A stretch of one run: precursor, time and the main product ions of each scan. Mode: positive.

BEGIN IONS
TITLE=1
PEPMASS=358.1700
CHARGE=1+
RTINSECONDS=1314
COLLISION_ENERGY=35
341.7250 19
340.6941 60
312.9821 2
297.1405 3
296.0515 17
294.8760 100
293.1476 3
259.8268 6
241.1072 3
229.0834 3
226.8164 1
211.0385 1
209.0991 4
151.1319 4
115.0171 1
END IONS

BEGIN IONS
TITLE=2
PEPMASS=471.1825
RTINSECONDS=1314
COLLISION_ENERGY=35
425.2221 100
407.2812 24
383.1617 12
381.2788 16
339.1773 17
333.0600 16
277.0691 15
241.2389 11
END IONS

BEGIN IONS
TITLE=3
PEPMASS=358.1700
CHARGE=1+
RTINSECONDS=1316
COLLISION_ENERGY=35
350.4166 3
341.8026 25
340.8571 71
340.1561 13
339.3009 2
313.1265 6
296.0434 24
294.8730 100
283.0418 1
275.2676 1
259.9937 3
259.1467 16
255.2199 1
229.0203 2
227.1504 2
211.1895 3
208.9093 8
114.9089 6
END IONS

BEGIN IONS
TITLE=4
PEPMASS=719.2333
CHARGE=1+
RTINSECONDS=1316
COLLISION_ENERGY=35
499.1019 100
END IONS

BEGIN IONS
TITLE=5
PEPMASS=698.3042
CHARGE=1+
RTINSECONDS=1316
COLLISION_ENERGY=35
681.0220 56
635.0151 44
621.0739 56
567.2516 64
509.1047 52
499.1133 100
477.1506 56
432.4601 48
295.1636 56
END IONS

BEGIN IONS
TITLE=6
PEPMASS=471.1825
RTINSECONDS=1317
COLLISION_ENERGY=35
453.1553 100
425.2441 23
377.2927 45
367.2810 25
309.1671 20
297.0219 22
294.9307 27
279.2883 16
276.9897 31
263.1607 33
END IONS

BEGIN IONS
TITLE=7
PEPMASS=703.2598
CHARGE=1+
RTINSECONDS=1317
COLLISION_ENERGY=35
659.4040 40
658.1148 15
363.1893 100
END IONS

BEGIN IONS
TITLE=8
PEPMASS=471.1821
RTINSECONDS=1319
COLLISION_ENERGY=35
450.8057 47
440.8000 32
425.1769 86
410.8751 100
310.9402 47
END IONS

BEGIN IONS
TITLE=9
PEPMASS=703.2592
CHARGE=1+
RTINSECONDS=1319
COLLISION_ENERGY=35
532.9506 100
454.3293 52
363.5464 34
362.8961 28
END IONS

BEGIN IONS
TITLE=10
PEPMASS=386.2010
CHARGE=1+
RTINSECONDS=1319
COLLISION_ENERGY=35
369.1053 13
367.1707 3
345.9264 100
342.1747 3
340.7006 7
315.0799 2
301.0356 3
296.3088 7
284.9891 2
225.1925 4
221.0394 4
133.9678 3
END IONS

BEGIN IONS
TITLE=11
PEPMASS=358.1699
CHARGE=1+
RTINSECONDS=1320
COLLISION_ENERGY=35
343.0323 49
341.9855 72
324.8775 77
315.2179 17
314.0446 12
300.0234 7
297.1204 12
296.1185 46
295.1555 14
294.1863 100
288.8411 12
271.8738 8
271.1953 32
260.2418 5
258.9496 10
256.3010 22
205.0295 7
115.1287 10
END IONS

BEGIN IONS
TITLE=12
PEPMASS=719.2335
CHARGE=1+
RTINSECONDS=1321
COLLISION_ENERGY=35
586.9953 100
END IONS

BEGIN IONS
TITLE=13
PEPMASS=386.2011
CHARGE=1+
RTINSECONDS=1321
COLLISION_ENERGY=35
368.9285 19
367.1017 5
363.7113 15
362.8420 4
345.9024 100
341.7498 4
333.2759 4
323.1018 6
311.2908 4
296.1049 21
285.0502 7
258.8874 5
END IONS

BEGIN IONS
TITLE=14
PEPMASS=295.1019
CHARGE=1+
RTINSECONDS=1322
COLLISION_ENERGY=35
277.0630 95
259.0119 100
254.9367 4
254.0546 3
250.2323 5
249.1002 42
241.0327 33
211.0592 5
205.1180 13
175.0348 9
168.8946 9
150.8887 5
149.1623 3
144.9917 44
132.9064 32
126.9099 6
114.9045 81
97.0485 29
END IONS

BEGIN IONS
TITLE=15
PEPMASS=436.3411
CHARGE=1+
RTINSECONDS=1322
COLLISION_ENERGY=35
428.1507 2
419.1266 3
418.1131 7
408.3827 2
391.1619 100
390.4089 23
374.8456 2
363.1009 3
359.8895 4
355.8795 1
347.8129 2
340.0909 4
314.0407 3
203.2105 2
END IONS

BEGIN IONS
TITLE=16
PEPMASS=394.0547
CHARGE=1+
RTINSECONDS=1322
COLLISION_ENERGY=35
364.1267 100
347.9915 3
318.2502 2
287.9736 2
END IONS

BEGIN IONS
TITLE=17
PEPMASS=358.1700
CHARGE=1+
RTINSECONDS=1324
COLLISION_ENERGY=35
340.8709 46
340.1241 6
294.9188 100
208.8457 8
149.9578 2
133.0348 1
115.0197 4
END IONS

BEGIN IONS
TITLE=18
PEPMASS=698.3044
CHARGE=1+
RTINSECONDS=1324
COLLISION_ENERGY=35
565.2540 100
522.0054 40
254.8335 36
END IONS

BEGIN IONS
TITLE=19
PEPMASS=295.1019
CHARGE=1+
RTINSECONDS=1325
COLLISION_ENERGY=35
277.1533 82
267.0470 4
258.9498 100
255.0750 5
249.1786 39
241.1263 46
223.0157 13
211.1443 3
205.1028 11
174.9386 11
169.0755 5
165.0206 3
162.9834 4
144.9721 32
132.9807 30
127.0273 9
114.9478 78
96.9255 27
END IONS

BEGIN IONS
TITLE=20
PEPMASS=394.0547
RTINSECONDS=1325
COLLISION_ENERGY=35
364.0973 100
358.2816 1
347.9904 4
333.8602 1
318.0886 4
END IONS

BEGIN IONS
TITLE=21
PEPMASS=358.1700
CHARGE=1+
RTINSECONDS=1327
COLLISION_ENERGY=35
340.7037 70
294.8792 100
277.0036 4
208.8824 14
163.0241 2
149.9560 1
114.9461 5
END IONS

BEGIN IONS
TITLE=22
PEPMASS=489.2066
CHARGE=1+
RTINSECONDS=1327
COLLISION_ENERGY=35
471.0919 28
447.7694 28
402.1811 31
387.2835 62
370.0356 21
149.0655 100
END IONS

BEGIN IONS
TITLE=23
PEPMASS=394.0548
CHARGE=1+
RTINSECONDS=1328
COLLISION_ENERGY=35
376.1048 2
364.1125 100
348.0751 3
330.1885 1
318.1152 2
196.8414 2
END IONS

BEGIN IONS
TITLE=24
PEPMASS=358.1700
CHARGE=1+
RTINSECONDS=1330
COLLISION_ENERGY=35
340.8510 67
340.1263 8
295.0161 100
294.2970 13
276.7646 3
258.8704 35
258.2179 6
241.0195 1
226.0153 2
208.8138 16
178.9346 4
162.9481 3
114.9375 3
END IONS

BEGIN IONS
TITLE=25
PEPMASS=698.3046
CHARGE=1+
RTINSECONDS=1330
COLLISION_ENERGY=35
680.0240 100
607.2588 64
END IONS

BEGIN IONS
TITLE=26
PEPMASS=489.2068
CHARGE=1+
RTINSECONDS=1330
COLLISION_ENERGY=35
470.9437 33
421.3568 53
398.9992 59
385.1841 33
367.8068 24
359.0164 100
331.0879 24
148.9981 24
END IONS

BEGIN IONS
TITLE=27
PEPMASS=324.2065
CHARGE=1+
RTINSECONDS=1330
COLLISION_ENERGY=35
268.1765 100
212.0942 4
END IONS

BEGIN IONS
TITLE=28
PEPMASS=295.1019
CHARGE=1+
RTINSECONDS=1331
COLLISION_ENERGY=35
277.0234 100
259.0569 94
254.8074 6
250.0936 6
249.0290 54
241.0015 31
222.9675 11
214.0544 6
198.9749 4
174.9254 20
168.8458 6
163.0873 5
161.1915 4
144.9864 34
132.9442 34
126.9318 5
114.9510 89
96.8816 42
END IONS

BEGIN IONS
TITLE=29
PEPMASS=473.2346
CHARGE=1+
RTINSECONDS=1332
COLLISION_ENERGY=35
456.1993 19
455.3413 35
454.7271 15
452.7551 28
361.2885 28
360.2569 21
285.0962 19
265.0801 100
END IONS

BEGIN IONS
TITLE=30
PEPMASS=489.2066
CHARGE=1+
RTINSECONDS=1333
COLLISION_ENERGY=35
456.8884 46
453.0841 100
408.8789 86
399.3645 42
237.2103 50
206.8008 42
END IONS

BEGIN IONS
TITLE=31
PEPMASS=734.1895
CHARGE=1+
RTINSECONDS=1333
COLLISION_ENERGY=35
644.2433 8
601.8124 7
526.0741 100
495.9670 9
469.9544 5
436.2081 5
424.0564 6
395.1212 7
394.0221 100
364.0940 47
347.8552 5
318.0287 7
275.8064 4
254.0446 5
END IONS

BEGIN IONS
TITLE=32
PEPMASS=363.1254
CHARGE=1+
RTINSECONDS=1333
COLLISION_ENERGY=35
345.1801 81
342.1782 73
333.0842 65
332.3725 26
319.0499 39
317.1764 61
314.8519 35
289.2999 57
281.7552 35
275.1295 100
273.0333 91
259.1342 23
246.9306 32
231.1318 80
112.9035 24
END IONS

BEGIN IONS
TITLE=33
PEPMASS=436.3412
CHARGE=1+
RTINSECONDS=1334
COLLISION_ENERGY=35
426.8882 2
419.2441 2
418.1610 3
394.8215 1
393.1902 6
392.0818 2
391.1104 100
390.1317 16
387.8022 1
371.9512 2
360.3639 2
355.9844 2
347.9049 2
313.9993 5
310.9854 2
260.7801 1
232.1319 1
END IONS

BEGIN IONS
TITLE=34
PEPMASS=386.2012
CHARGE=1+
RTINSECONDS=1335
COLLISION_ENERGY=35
374.6788 6
363.0772 8
340.8476 12
339.9898 11
324.3984 6
323.0500 5
294.9733 100
258.8975 13
255.9230 6
213.1773 6
177.9606 5
147.0747 5
END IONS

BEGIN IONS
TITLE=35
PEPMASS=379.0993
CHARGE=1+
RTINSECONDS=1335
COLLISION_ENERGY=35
361.2238 100
350.7728 10
337.1367 14
335.3286 21
314.9443 11
298.0791 11
288.9787 15
266.0950 26
263.8992 15
246.8730 80
243.1112 14
211.0955 14
END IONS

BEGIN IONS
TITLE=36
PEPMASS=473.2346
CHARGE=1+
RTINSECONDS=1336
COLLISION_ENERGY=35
343.2703 12
295.0276 14
279.2802 19
265.2180 100
253.1964 16
133.0141 12
END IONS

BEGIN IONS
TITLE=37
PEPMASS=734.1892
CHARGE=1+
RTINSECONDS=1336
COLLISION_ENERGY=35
601.8090 9
563.5375 5
555.3619 4
525.8988 32
481.9634 3
393.9828 100
364.1502 58
330.3425 3
321.0434 6
318.2505 6
302.0173 5
300.1620 3
275.9162 5
END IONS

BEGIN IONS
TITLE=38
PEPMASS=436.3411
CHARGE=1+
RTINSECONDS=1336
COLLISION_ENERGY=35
419.4049 3
418.2719 2
398.2712 1
391.9907 6
391.0448 100
389.9060 25
376.2595 1
375.2961 3
360.0338 2
347.8465 3
344.1007 1
340.0902 3
327.9960 3
321.9828 2
313.9732 2
303.7132 2
270.8433 3
206.0219 2
END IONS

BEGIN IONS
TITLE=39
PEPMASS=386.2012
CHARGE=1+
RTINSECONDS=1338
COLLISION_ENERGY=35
369.1157 11
365.2999 21
315.3524 10
300.9323 6
295.0088 100
289.3382 5
279.0803 5
273.1381 15
267.7416 5
259.3166 11
255.0487 6
254.1219 8
228.1598 7
178.1815 8
171.0854 8
162.8260 7
END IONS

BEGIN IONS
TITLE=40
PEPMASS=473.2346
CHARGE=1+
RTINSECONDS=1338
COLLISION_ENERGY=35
455.3268 57
427.4134 13
410.7220 19
395.7626 26
388.9097 17
368.7454 25
345.1848 24
324.9963 35
295.0322 15
284.1977 14
265.1262 100
258.8029 39
252.9315 15
203.0851 20
END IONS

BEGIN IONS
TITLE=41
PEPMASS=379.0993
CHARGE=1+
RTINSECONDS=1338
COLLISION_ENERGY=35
370.8259 8
369.1274 14
361.1336 100
349.1351 11
343.2348 35
334.3484 13
331.1531 20
318.7662 15
313.7372 8
281.1304 12
277.1161 11
264.7910 12
249.0977 13
247.0676 67
END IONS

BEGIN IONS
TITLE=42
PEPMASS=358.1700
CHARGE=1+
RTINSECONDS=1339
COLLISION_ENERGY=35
341.8799 17
341.2594 22
314.8708 2
313.2301 4
295.8945 29
294.8560 100
267.2517 1
259.7277 4
240.9676 3
210.0645 1
208.8193 11
191.9979 1
180.0912 1
162.9541 2
151.0363 3
145.1879 1
133.0620 2
END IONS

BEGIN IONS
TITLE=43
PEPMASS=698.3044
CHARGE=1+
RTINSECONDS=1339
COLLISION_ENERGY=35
567.0271 60
528.6553 100
END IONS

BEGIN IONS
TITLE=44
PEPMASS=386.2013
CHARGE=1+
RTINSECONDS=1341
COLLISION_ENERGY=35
368.1333 5
367.3348 15
357.9530 5
344.7891 6
342.3978 7
341.7961 8
340.2368 7
326.7540 8
294.9324 100
277.1409 13
272.2794 7
266.2747 5
258.7993 62
255.0489 14
241.2514 6
209.0246 7
205.1327 7
115.1204 5
END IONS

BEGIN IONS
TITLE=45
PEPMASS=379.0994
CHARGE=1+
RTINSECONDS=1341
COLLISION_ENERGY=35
368.1469 23
351.0933 15
333.3169 33
322.9542 12
317.0139 12
246.9603 100
201.9822 25
194.7979 8
182.8421 10
END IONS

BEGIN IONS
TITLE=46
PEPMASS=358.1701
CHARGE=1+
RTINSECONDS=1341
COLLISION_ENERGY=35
341.8834 19
340.7107 83
339.9136 6
315.1779 3
312.9870 1
296.0592 32
295.0436 100
278.0760 3
277.0005 2
258.7664 36
253.8140 2
240.9757 2
228.9420 2
227.2617 2
208.8291 6
185.0869 1
160.8642 1
151.1234 2
END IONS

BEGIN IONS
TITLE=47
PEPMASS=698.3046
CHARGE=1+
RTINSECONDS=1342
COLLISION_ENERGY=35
286.9523 100
END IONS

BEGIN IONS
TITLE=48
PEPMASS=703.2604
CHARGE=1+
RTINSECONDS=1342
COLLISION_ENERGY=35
611.0320 100
532.6647 71
508.9818 40
363.2432 66
END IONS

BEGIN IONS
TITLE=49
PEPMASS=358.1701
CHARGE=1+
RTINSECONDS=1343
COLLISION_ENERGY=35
341.8398 14
340.8554 85
340.2281 11
312.7454 2
295.9435 25
294.8948 100
277.8995 3
277.0263 4
259.9380 8
258.7340 25
237.1047 2
209.8693 2
208.8299 4
201.1154 2
178.8256 3
145.0431 2
115.9693 2
114.8596 5
END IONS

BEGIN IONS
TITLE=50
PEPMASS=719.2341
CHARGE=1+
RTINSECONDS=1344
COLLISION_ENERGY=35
667.4531 95
568.5239 90
527.1017 57
362.0146 100
END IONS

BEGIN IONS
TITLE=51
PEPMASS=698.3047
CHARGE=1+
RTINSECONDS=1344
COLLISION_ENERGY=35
567.2678 86
563.3854 86
487.0736 72
441.2230 100
END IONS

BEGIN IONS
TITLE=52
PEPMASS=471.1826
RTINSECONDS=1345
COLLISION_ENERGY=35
427.3152 39
424.9249 79
413.1355 39
379.2531 49
373.2227 46
365.1028 100
340.8833 49
291.1695 78
262.9459 56
212.8142 39
END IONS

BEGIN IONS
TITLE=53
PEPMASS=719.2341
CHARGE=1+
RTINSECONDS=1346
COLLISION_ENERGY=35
567.3654 72
527.3626 100
END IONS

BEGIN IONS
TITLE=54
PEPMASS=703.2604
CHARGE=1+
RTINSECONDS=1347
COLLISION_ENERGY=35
532.7310 41
530.9207 28
362.8675 100
END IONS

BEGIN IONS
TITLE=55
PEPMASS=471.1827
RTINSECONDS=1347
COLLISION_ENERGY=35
453.1357 100
424.2230 47
381.1076 34
360.8001 87
309.1446 41
263.0732 48
217.0759 47
209.0472 54
END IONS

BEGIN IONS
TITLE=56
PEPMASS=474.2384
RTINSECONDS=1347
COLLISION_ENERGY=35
464.3979 71
456.5244 55
295.9368 100
295.2148 32
265.2078 32
258.9243 36
END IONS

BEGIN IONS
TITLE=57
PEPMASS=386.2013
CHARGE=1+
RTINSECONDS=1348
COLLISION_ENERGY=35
383.2887 6
369.0912 61
366.9603 8
346.0547 100
340.9441 10
325.0748 9
314.3828 8
301.2543 6
296.7239 5
295.0941 26
184.7864 5
148.8766 5
END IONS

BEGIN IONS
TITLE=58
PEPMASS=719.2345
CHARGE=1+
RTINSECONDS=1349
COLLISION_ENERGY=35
699.8970 100
675.0468 70
615.3848 57
573.3698 40
522.8113 49
487.2727 49
END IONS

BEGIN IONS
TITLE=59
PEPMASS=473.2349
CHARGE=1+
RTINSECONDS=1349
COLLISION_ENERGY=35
368.8759 29
348.7090 19
296.0861 33
295.1183 48
265.1752 100
201.9851 36
134.1100 45
END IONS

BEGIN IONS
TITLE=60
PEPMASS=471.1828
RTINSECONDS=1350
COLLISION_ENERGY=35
425.2661 65
406.4099 23
352.7142 29
308.9710 34
291.1530 100
END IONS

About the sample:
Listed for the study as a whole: Petroselinum crispum, blank sample
MS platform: LTQ-FT (Thermo Fisher Scientific)
Run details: tissue: root; treatment: cultivation shelf grown, 15N labeled; cultivar: Paramount
Data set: LC-MS analysis of parsley
